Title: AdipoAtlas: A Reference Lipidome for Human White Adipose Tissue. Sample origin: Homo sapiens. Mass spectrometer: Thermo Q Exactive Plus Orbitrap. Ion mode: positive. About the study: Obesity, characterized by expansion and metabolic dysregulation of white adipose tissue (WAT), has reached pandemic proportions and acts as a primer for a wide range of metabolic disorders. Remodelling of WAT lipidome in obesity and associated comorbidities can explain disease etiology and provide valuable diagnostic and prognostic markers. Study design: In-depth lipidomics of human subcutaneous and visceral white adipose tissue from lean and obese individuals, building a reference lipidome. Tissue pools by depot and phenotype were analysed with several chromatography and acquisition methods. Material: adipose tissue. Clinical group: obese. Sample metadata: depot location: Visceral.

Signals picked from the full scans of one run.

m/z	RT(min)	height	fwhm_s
902.816	24.69	1.2e8	11
905.826	24.69	2.3e7	10
879.810	24.71	1.4e7	10
876.801	24.74	3.4e8	10
881.756	24.74	1.3e7	13
100.076	24.74	6.6e6	8
928.832	24.74	5.9e6	10
158.027	24.76	1.9e7	9
216.085	24.76	1.2e7	6
158.027	24.79	1.7e7	3
850.785	24.81	1.0e8	10
855.740	24.83	6.3e6	15
824.769	24.84	1.1e7	10
158.027	24.86	1.9e7	4
141.000	24.90	5.9e6	3
216.085	24.90	1.3e7	27
158.027	24.91	2.0e7	8
141.000	24.94	6.3e6	3
100.076	25.07	6.5e6	20
141.000	25.10	6.1e6	4
158.027	25.11	2.0e7	6
214.090	25.12	2.8e8	104
158.027	25.22	2.1e7	5
214.090	25.28	2.8e8	29
141.000	25.28	6.0e6	5
141.000	25.36	6.0e6	3
158.027	25.41	1.9e7	3
904.832	25.42	3.0e7	13
909.787	25.42	9.0e6	15
158.027	25.49	2.0e7	8
878.817	25.52	2.3e7	12
883.772	25.53	6.9e6	14
158.027	25.61	2.0e7	5
141.000	25.65	6.0e6	8
158.027	25.67	1.9e7	6
214.090	25.74	2.9e8	7
141.000	25.74	6.2e6	7
100.076	25.77	6.7e6	6
214.090	25.85	2.8e8	8
158.027	25.85	2.1e7	13
